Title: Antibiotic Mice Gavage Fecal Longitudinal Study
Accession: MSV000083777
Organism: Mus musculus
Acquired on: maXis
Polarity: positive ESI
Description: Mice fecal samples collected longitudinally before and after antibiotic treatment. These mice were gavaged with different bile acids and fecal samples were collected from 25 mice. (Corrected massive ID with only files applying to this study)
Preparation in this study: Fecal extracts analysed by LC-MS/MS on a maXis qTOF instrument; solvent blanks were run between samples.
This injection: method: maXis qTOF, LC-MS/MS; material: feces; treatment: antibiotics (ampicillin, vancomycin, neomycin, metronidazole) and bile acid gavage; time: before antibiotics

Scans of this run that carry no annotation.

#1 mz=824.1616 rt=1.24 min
644.0201/66; 623.3148/48; 623.0349/198; 622.0305/999; 621.9571/47; 621.8856/50; 540.0015/47; 329.1168/52; 299.1352/57; 250.1184/47; 203.1393/390; 203.0794/64; 200.1015/51; 157.1366/52; 132.1035/80; 86.0944/50

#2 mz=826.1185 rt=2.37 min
623.0281/154; 622.0306/999; 621.9549/35; 205.0970/250; 189.0722/53; 188.0706/526; 133.0595/31

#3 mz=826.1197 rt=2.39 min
623.0317/89; 622.0286/999; 205.0955/191; 189.0766/53; 188.0701/450

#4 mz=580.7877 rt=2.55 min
580.7925/85; 578.2947/75; 578.2328/88; 495.3042/65; 481.2169/70; 469.1411/70; 462.1998/65; 460.2804/70; 459.2771/92; 442.2116/66; 423.0358/67; 403.1399/75; 402.1287/68; 401.1452/65; 388.1590/65; 381.2007/67; 345.0427/81; 333.1923/67; 317.1292/85; 259.0927/65; 258.1434/73; 230.1161/83; 229.1355/64; 217.1198/64; 203.0991/89; 202.1224/91; 201.1218/236; 185.0943/118; 175.1123/132; 174.1303/362; 173.1271/999; 147.1147/66; 139.0605/68; 134.0564/68; 97.0322/71; 84.0489/73

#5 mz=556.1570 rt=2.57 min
375.2109/59; 361.1755/53; 330.0831/50; 329.0710/50; 299.1271/52; 286.1458/58; 276.1549/63; 267.0993/77; 258.1159/57; 248.1233/69; 246.1809/56; 244.1707/87; 243.1013/55; 231.1203/50; 218.0981/80; 215.1297/63; 213.1241/111; 197.1287/53; 196.0977/51; 185.1229/97; 185.0914/54; 181.0483/102; 180.0704/66; 174.1044/61; 173.1145/53; 166.0896/53; 165.0525/55; 160.0965/95; 155.1206/84; 150.0566/50; 143.0818/68; 138.0546/95; 137.0651/61; 136.0612/999; 110.0525/51; 101.0739/57

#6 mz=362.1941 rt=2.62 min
325.1743/245; 317.1227/94; 310.1878/83; 309.1749/154; 308.1689/135; 307.1676/276; 278.1115/111; 243.1320/115; 231.1017/117; 218.1395/270; 215.1372/88; 203.1035/823; 201.1294/144; 200.1271/999; 199.1817/116; 197.1289/136; 189.1246/107; 187.1450/152; 187.1116/92; 186.1126/211; 185.0920/329; 184.0636/88; 182.1196/103; 181.0639/92; 175.1176/153; 168.0650/133; 166.1199/98; 164.1058/219; 159.0740/146; 152.1065/116; 147.1130/112; 143.1206/94; 140.0689/302; 132.1015/101; 129.1019/135; 102.0567/162

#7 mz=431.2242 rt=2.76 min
332.1946/163; 316.1673/173; 261.1469/167; 256.1183/168; 248.1189/124; 247.1283/234; 231.0889/134; 229.1164/267; 228.1327/180; 218.1490/129; 215.1414/145; 214.1185/180; 203.1008/320; 201.1209/247; 201.0864/150; 200.1308/194; 197.1241/121; 187.1415/158; 187.1081/177; 186.1664/122; 186.1302/131; 185.1681/175; 185.1239/198; 183.1093/129; 181.0937/184; 175.0854/124; 173.1287/160; 171.1107/149; 159.1120/999; 157.1324/421; 148.0595/182; 147.1143/128; 143.1223/155; 130.0851/165; 129.1016/172; 86.0980/288

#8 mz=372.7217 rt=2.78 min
340.1631/111; 272.1599/132; 269.1280/172; 261.1431/335; 258.1447/178; 257.1563/136; 244.1299/114; 227.1730/170; 227.1025/168; 226.1187/99; 212.1043/110; 208.0611/158; 201.1227/128; 200.1806/119; 200.1079/137; 199.1805/999; 195.0910/97; 188.0982/102; 187.0786/141; 183.1108/127; 181.0967/97; 178.0791/99; 175.1183/531; 173.1262/132; 173.0907/98; 170.0648/98; 162.0570/231; 148.0602/275; 147.1103/201; 146.0427/117; 143.1149/120; 130.0857/108; 129.1013/303; 112.0838/110; 87.0984/119; 86.0965/425

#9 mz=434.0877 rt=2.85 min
407.2286/32; 283.0277/30; 282.0284/193; 272.1636/64; 264.0239/61; 260.1955/37; 246.0076/50; 244.1656/65; 230.0417/999; 229.1165/31; 225.0683/118; 223.1592/33; 209.0661/35; 208.0599/417; 201.1219/83; 200.1367/52; 190.0493/200; 185.1646/35; 183.1124/36; 175.1166/106; 173.1283/41; 163.0510/52; 162.0541/627; 157.1363/34; 157.0982/34; 147.1095/65; 136.0738/109; 129.1015/96; 116.0702/47; 115.0477/32

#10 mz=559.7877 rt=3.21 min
557.3269/229; 556.3222/100; 437.2201/63; 384.2022/62; 376.2257/61; 343.1978/98; 330.1699/66; 329.1481/66; 314.1733/61; 303.1329/68; 300.1544/71; 299.1737/82; 277.1161/63; 247.1022/61; 243.1359/71; 242.1501/84; 231.1129/110; 230.1550/93; 230.1134/999; 229.1159/64; 226.1558/71; 216.1004/61; 215.1391/430; 213.1579/84; 201.1200/114; 200.1025/102; 197.1289/76; 192.0662/90; 187.1437/182; 182.0828/90; 171.1119/242; 157.1353/63; 147.1139/61; 136.0736/172; 120.0844/65; 86.0949/66

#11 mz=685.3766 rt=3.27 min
683.3540/210; 683.3043/200; 626.3637/426; 625.3568/595; 608.3342/246; 527.2971/379; 526.2956/849; 512.2828/186; 509.2674/469; 498.2988/328; 470.2743/212; 457.2619/195; 424.1844/185; 414.2087/247; 413.2112/704; 397.1878/209; 396.1823/311; 394.1947/213; 381.1917/761; 374.1866/297; 363.1834/325; 327.1994/189; 327.1814/197; 314.1482/232; 299.1709/999; 279.1306/197; 271.1765/796; 253.1791/477; 241.1816/215; 235.1691/570; 230.1136/283; 229.1215/258; 223.1678/484; 213.1568/278; 201.1254/187; 200.1034/977

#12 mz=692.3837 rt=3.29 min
690.3708/101; 690.3207/82; 689.3354/97; 640.3950/138; 639.3901/349; 623.3568/67; 622.3589/91; 611.3870/74; 541.3137/149; 540.3138/474; 524.2880/82; 523.2847/341; 509.2300/73; 497.3096/66; 447.2575/70; 441.2401/205; 427.2314/332; 426.2712/111; 426.1859/69; 410.2099/225; 398.2367/87; 382.2155/96; 328.1591/72; 327.2013/163; 314.1847/99; 313.1858/566; 289.1814/88; 286.1966/70; 285.1942/488; 285.1555/150; 268.1636/83; 228.1326/131; 218.1499/112; 215.1233/135; 214.1174/999; 143.0809/154

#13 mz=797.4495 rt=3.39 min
569.3478/224; 568.3400/796; 552.3351/107; 551.3133/221; 540.3480/77; 523.3181/168; 497.3022/97; 471.2669/97; 470.2812/215; 469.2730/999; 455.2570/117; 453.2502/133; 452.2521/348; 452.2041/79; 442.2816/156; 441.2819/260; 424.2568/99; 416.1704/147; 398.2344/90; 370.2079/166; 356.1966/490; 339.2053/82; 329.1796/175; 328.2003/87; 327.2071/158; 298.1552/77; 285.1540/92; 240.1447/79; 231.1183/88; 230.1123/618; 228.1361/362; 215.1332/146; 214.1215/137; 200.1392/106; 189.1302/76; 171.1113/140

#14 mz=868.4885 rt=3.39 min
868.4852/243; 641.3925/102; 640.3820/312; 639.3830/999; 623.3577/108; 622.3617/223; 612.3870/56; 611.3922/108; 568.3463/128; 542.3143/59; 541.3193/180; 540.3134/810; 526.2952/55; 524.3093/58; 523.2872/204; 513.3264/62; 512.3130/115; 497.3088/92; 469.2793/103; 441.2445/98; 428.2326/53; 427.2307/211; 426.2701/76; 410.2026/95; 398.2405/160; 356.2053/66; 329.1827/170; 328.2105/54; 327.2009/174; 313.1821/99; 285.1944/61; 285.1518/69; 231.1100/54; 230.1132/388; 228.1344/61; 214.1174/82

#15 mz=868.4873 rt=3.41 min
868.4955/278; 641.3816/87; 640.3808/300; 639.3821/999; 623.3552/83; 622.3611/278; 612.3891/81; 611.3879/110; 594.3688/130; 568.3482/65; 556.2962/54; 541.3176/162; 540.3121/724; 526.3060/111; 524.2963/65; 523.2899/165; 513.3157/46; 512.3290/46; 497.3047/68; 495.2910/113; 470.2942/55; 469.2753/104; 441.2409/77; 427.2238/132; 426.2752/81; 410.1975/61; 398.2416/131; 370.2052/60; 330.1831/46; 329.1832/236; 327.2069/184; 313.1845/140; 285.1951/134; 267.1337/50; 230.1119/340; 214.1187/65

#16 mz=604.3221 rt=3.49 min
604.3235/366; 550.2905/229; 521.2921/166; 520.2816/283; 455.2790/152; 454.2676/411; 442.2662/146; 425.2443/133; 323.1603/144; 289.1856/209; 288.2051/173; 275.1758/232; 263.1771/131; 256.0948/131; 236.1108/181; 229.1522/239; 228.1329/159; 220.1323/212; 213.1567/142; 207.1224/186; 206.1172/999; 205.1340/158; 201.1203/176; 197.1295/155; 187.1451/150; 185.1656/219; 180.1031/239; 173.1293/132; 171.1136/135; 166.0854/137; 157.1313/131; 150.0907/371; 143.1158/170; 136.0766/272; 102.0536/164; 84.0774/148

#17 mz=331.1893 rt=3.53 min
331.1879/326; 329.1795/71; 277.0844/72; 252.1365/100; 244.1367/77; 243.1395/70; 231.1415/90; 225.0699/116; 221.1347/89; 215.1400/119; 207.1190/100; 199.1106/162; 185.1290/96; 183.1151/112; 180.0633/143; 173.1302/306; 171.1505/91; 171.1196/81; 170.0800/439; 155.1232/96; 154.0855/154; 153.0726/87; 152.0719/999; 147.1092/121; 143.1198/82; 136.0751/113; 128.0717/81; 126.0568/113; 124.0753/137; 120.0795/298; 119.0896/96; 114.0904/70; 112.0822/76; 110.0730/162; 87.0569/84; 86.0948/211

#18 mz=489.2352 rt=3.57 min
489.2323/999; 487.2234/159; 409.1714/206; 366.1719/131; 346.1225/221; 297.1085/277; 295.0911/165; 269.1158/195; 267.1071/315; 255.0979/310; 235.1516/156; 229.1605/174; 228.1314/136; 226.1203/150; 215.1380/223; 215.0801/159; 213.1269/148; 205.0986/166; 201.1241/309; 199.1820/307; 199.1431/193; 197.1304/292; 186.1280/245; 181.0459/324; 175.1193/170; 173.1250/187; 159.0748/165; 158.0959/153; 156.0754/192; 143.1157/299; 141.0658/131; 136.0781/243; 130.0858/208; 129.1091/163; 120.0799/186; 86.0967/252

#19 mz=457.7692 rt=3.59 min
388.2494/144; 360.1952/150; 343.1574/214; 317.2175/257; 274.1133/130; 263.1375/140; 247.1124/130; 246.1238/239; 230.0760/285; 229.1534/272; 229.1201/277; 228.1345/383; 215.1408/224; 214.1177/166; 212.0999/163; 211.1442/136; 211.1078/190; 201.1246/276; 200.1372/404; 185.1645/268; 185.1277/411; 185.0901/134; 183.1488/271; 175.1176/147; 173.1323/148; 159.0864/239; 158.1334/168; 157.1326/999; 155.0831/146; 147.1138/412; 136.0748/183; 129.1049/159; 120.0824/139; 116.0689/159; 87.0974/154; 86.0953/488

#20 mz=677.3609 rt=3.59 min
677.3585/282; 660.3390/252; 602.3263/235; 574.3193/215; 490.2466/224; 489.2457/335; 472.2075/194; 455.2617/212; 398.2374/317; 394.1730/442; 387.2009/494; 386.2325/236; 381.2086/190; 376.1594/204; 319.1396/999; 314.1656/251; 302.1104/293; 299.1682/384; 291.1437/209; 285.1548/689; 284.1922/332; 280.1283/223; 274.1119/199; 273.1590/228; 271.1416/272; 244.1651/305; 228.1332/569; 223.1080/208; 215.1377/327; 205.1000/192; 185.1280/234; 172.0730/442; 171.1096/739; 143.1163/358; 136.0742/229; 120.0791/655

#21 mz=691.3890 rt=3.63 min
691.3812/53; 689.3640/91; 689.2925/52; 688.3752/89; 599.3966/52; 528.2544/52; 478.2330/63; 472.2315/55; 459.1961/64; 457.2274/48; 441.2727/48; 440.3136/62; 429.2011/47; 378.1534/63; 377.1248/48; 331.1559/56; 328.1998/60; 312.1316/48; 301.1308/65; 271.1358/50; 258.1086/57; 254.1526/65; 244.1276/47; 243.1319/62; 231.1241/70; 218.1473/46; 218.1213/119; 217.1185/999; 215.1380/57; 200.1236/53; 185.0825/60; 183.0794/60; 171.1122/74; 129.0992/82; 116.0694/79; 86.0957/53

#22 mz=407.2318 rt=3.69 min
392.1509/183; 287.1991/151; 279.1723/133; 277.1216/160; 249.1637/127; 249.1217/166; 243.1340/167; 242.1478/128; 231.1150/181; 226.1161/138; 216.1436/111; 215.1389/645; 214.1539/153; 211.1487/118; 202.1033/169; 201.1226/146; 198.1299/173; 197.1306/488; 196.1441/241; 187.1401/202; 183.1144/155; 175.1202/113; 169.1323/227; 167.0932/115; 166.0862/476; 159.1214/107; 147.1140/293; 137.0780/114; 136.0722/194; 129.1041/155; 128.1085/322; 120.0807/999; 116.0695/209; 110.0714/190; 86.0979/363; 84.0489/106

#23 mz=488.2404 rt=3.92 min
488.2474/142; 341.1631/125; 295.1649/122; 255.1693/85; 245.1551/155; 243.1413/103; 242.1494/128; 235.0958/94; 217.1320/119; 215.1434/169; 213.1565/98; 213.0864/107; 206.1191/102; 201.1225/159; 200.1397/164; 189.0921/92; 187.0867/114; 185.1266/98; 183.1491/92; 183.1129/137; 181.0927/171; 170.1161/153; 167.0516/117; 166.0505/999; 162.0545/91; 143.1228/89; 138.0531/320; 136.0825/129; 129.1013/151; 126.0537/87; 121.0824/92; 120.0840/197; 108.0464/191; 107.0824/101; 107.0471/90; 86.0946/218

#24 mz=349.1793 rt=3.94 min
292.1939/78; 267.1057/97; 261.1232/169; 233.1156/83; 225.0912/257; 219.1200/99; 193.1014/79; 187.1472/84; 184.1043/86; 181.1006/89; 180.1030/106; 178.0789/90; 167.0842/119; 159.0588/141; 149.0740/920; 148.0781/109; 143.0895/233; 142.0853/999; 133.0786/83; 132.0471/523; 131.0612/172; 130.0845/109; 129.1062/85; 124.0740/190; 120.0822/85; 120.0477/129; 119.0832/110; 115.0193/75; 114.0392/87; 113.0623/109; 105.0686/133; 102.0367/176; 100.0711/128; 99.0574/85; 93.0683/92; 83.0617/96

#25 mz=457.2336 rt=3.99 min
310.1855/33; 309.1782/224; 293.1605/30; 292.1575/181; 291.1678/53; 215.1407/35; 208.1229/46; 207.1211/104; 206.1167/999; 199.1809/36; 181.0929/38; 180.1040/68; 159.0952/40; 148.1103/31; 144.1027/199; 143.1182/56; 136.0390/30; 126.0900/295; 125.1072/41; 120.0823/71; 116.0677/52; 108.0520/45; 107.0511/193; 98.0599/40

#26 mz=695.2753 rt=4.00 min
695.2731/642; 676.3114/116; 675.3178/267; 571.1825/140; 570.1871/999; 560.2593/130; 557.2470/109; 413.1949/257; 405.1059/259; 403.0881/138; 393.1047/236; 390.1880/110; 385.2079/184; 344.1789/152; 343.1633/110; 342.2035/137; 331.1579/138; 303.1400/118; 300.1587/184; 286.1394/127; 263.1417/377; 263.1120/124; 261.0862/133; 243.1265/131; 243.1030/120; 241.1550/116; 235.1062/166; 223.1071/107; 201.1165/136; 189.0535/121; 185.1656/131; 182.0751/113; 171.1149/147; 120.0829/147; 116.0562/126; 86.0971/146

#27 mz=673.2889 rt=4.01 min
673.2900/483; 549.2104/93; 548.2072/245; 470.2628/82; 469.2585/220; 468.2501/41; 420.2267/30; 345.1766/195; 344.1714/999; 343.1655/371; 136.0786/30

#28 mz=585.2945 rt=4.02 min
585.2986/248; 541.2760/82; 470.2553/39; 342.1440/37; 323.1801/67; 296.1748/74; 295.1654/320; 295.1270/40; 272.1135/38; 267.1216/38; 263.1412/74; 260.1408/49; 243.1488/37; 233.1682/60; 217.0850/40; 213.0870/44; 211.1430/39; 200.1380/54; 199.1854/39; 199.1095/57; 197.1323/64; 195.0823/47; 187.0574/57; 183.1497/66; 167.0510/54; 166.0505/999; 148.0367/49; 144.1010/47; 138.0537/176; 136.0748/48; 130.1054/38; 129.1039/77; 126.0560/77; 122.0611/161; 120.0815/100; 116.0685/92

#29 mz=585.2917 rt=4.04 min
585.2936/183; 542.2616/32; 541.2693/35; 323.1582/41; 296.1729/63; 295.1639/243; 279.1329/53; 277.1524/31; 276.1620/55; 251.1378/86; 242.1875/32; 228.1389/46; 226.1181/32; 210.0814/37; 206.0879/32; 200.1441/36; 200.1093/40; 199.1741/40; 199.1496/31; 188.1308/43; 185.1611/65; 169.0627/45; 167.0546/148; 166.0489/999; 155.1125/34; 148.0412/42; 145.1051/38; 141.0999/32; 138.0538/161; 137.0679/33; 126.0561/51; 122.0595/107; 120.0804/73; 116.0756/41; 108.0467/50; 86.0971/36

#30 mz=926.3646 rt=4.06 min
596.2567/48; 517.2923/36; 516.3021/39; 514.2880/51; 501.2957/34; 500.2888/62; 499.2958/230; 498.2883/547; 496.2713/40; 482.2749/78; 481.2829/221; 480.2782/739; 479.2654/41; 478.2626/77; 464.2742/97; 463.2727/277; 462.2672/999; 460.2488/38; 337.2521/84; 313.1035/38

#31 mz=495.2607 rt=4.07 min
495.2589/110; 462.2643/248; 337.2503/299; 319.2386/111; 312.1235/156; 295.2326/114; 273.1188/123; 258.1365/80; 234.0806/84; 228.1049/82; 227.1747/84; 227.1391/187; 215.1802/82; 213.1627/255; 209.1309/185; 208.0655/156; 206.1295/80; 205.1315/999; 204.1278/80; 199.1458/103; 187.1468/257; 185.1398/84; 183.1160/109; 180.0961/105; 179.1328/105; 175.1154/96; 159.1131/102; 159.0935/92; 157.0984/129; 155.0744/94; 147.1132/79; 144.1007/133; 129.0955/113; 126.0225/134; 120.0427/224; 86.0997/162

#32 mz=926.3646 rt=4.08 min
596.2516/45; 516.2950/42; 500.2892/63; 499.2881/218; 498.2869/604; 482.2638/48; 481.2786/204; 480.2768/729; 478.2673/74; 464.2655/67; 463.2702/371; 462.2660/999; 337.2542/115; 295.1000/43

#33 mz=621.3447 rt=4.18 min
559.0211/52; 558.0190/234; 541.0081/136; 540.0090/999; 539.9223/34; 520.2788/46; 502.2594/44; 477.9911/314; 475.9924/152; 457.9853/56; 455.9902/154; 415.9746/140; 413.9781/122; 395.9668/47; 394.9669/32; 393.9726/161; 391.9776/33; 371.9645/31; 357.1805/47; 353.9476/43; 351.9599/76; 347.1948/44; 339.1709/75; 331.9568/75; 329.1865/90; 311.1764/146; 289.9439/63; 252.1232/79; 237.1593/32; 234.1114/75; 229.1541/40; 218.1037/39; 148.0046/50; 125.9935/30; 120.0780/45; 116.0705/40

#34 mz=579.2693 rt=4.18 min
463.2527/89; 325.1045/280; 319.2100/91; 308.0989/277; 307.0965/999; 298.0866/76; 297.1394/97; 284.1015/166; 283.0951/669; 279.1045/78; 276.0671/75; 275.0676/221; 247.0815/112; 237.1586/366; 220.1320/179; 217.1338/92; 215.0666/166; 208.1338/107; 205.0663/111; 203.1108/97; 201.1223/164; 199.1831/100; 198.1276/94; 198.0687/114; 189.0597/83; 187.1465/143; 187.0781/124; 180.1084/86; 173.1294/89; 166.0856/104; 148.0709/75; 136.0747/86; 135.1161/107; 135.0784/77; 120.0758/87; 107.0884/95

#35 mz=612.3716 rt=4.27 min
567.3831/100; 560.2944/55; 498.2933/199; 480.2877/129; 463.2628/73; 462.2653/278; 455.3014/126; 454.3015/453; 454.2268/72; 432.2616/66; 431.2539/101; 426.3063/174; 384.2728/54; 383.2645/150; 356.2354/103; 355.2349/681; 341.2168/228; 340.1851/82; 328.2410/104; 327.2395/529; 319.1782/63; 318.1767/212; 284.1955/66; 270.1797/419; 263.1353/56; 243.1501/210; 242.1488/960; 227.1016/80; 213.1589/75; 204.1315/66; 185.1283/591; 171.1102/134; 158.1345/115; 157.1324/999; 136.0780/55; 86.0971/70

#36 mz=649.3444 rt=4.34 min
452.2429/55; 422.1951/57; 421.1970/181; 394.2042/108; 393.2059/269; 392.2268/56; 391.1787/62; 377.2101/66; 359.1991/60; 317.1204/78; 303.1706/98; 282.1323/77; 282.0966/58; 281.1168/150; 280.1192/999; 275.1783/83; 263.1399/85; 261.1574/128; 245.1466/65; 242.1797/57; 233.1642/75; 229.1514/165; 229.1153/55; 215.1408/105; 212.1411/54; 209.0988/78; 202.1284/66; 201.1293/57; 199.1810/74; 187.1082/71; 185.1645/61; 183.1456/61; 178.0833/131; 149.0995/71; 136.0785/76; 116.0715/227

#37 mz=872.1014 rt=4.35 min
870.3944/294; 870.3347/79; 869.4671/165; 869.3904/291; 869.3292/83; 868.4518/110; 853.3925/116; 784.4311/75; 605.3300/82; 605.2386/106; 604.2451/197; 603.2281/999; 533.3228/94; 503.2218/80; 498.2649/93; 489.2995/81; 486.2135/82; 480.2687/78; 479.2834/108; 475.3304/117; 475.2433/73; 463.2749/144; 407.1599/96; 400.2309/75; 347.1635/92; 341.0938/81; 303.1671/97; 294.0958/84; 287.1328/83; 283.1868/97; 255.1042/91; 223.0580/79; 204.0883/112; 201.0829/76; 194.0309/73; 177.1244/77

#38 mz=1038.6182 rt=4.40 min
1038.6157/393; 907.5696/39; 884.0500/39; 670.2975/51; 639.4061/40; 622.0115/41; 586.2695/47; 585.3211/118; 574.3372/39; 568.3830/116; 567.3831/451; 552.2928/41; 540.3945/90; 539.3929/162; 533.2739/50; 532.2633/67; 510.3448/43; 474.2498/47; 473.2449/168; 472.2386/999; 472.1381/51; 462.2656/67; 460.3324/40; 455.3040/54; 454.3042/226; 383.1239/82; 373.1397/54; 345.0927/51; 341.2144/76; 302.1724/50; 229.1529/62; 227.0991/43; 215.1166/65; 204.0868/61; 143.1194/48; 126.0534/60

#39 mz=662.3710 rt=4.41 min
547.3121/81; 498.2251/89; 489.2248/71; 455.1509/86; 435.2146/84; 434.2252/73; 406.2311/167; 383.1636/83; 357.2487/79; 315.1410/84; 296.1337/149; 295.1562/140; 294.1551/121; 293.1478/999; 287.1796/111; 286.1473/90; 275.1495/84; 267.1564/88; 263.1366/115; 259.1872/71; 245.1738/95; 233.1456/78; 227.1749/162; 215.1394/72; 197.1297/95; 182.0851/96; 180.1014/79; 175.1049/85; 175.0830/93; 173.1249/114; 145.0959/73; 130.0658/96; 120.0797/202; 116.0682/149; 107.0530/84; 104.0527/84

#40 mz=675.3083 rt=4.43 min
470.2650/146; 385.1257/44; 384.1289/215; 383.1257/999; 324.1064/31; 305.1846/59; 303.1694/42; 181.1047/105; 180.1012/796; 166.0866/42; 136.0769/33
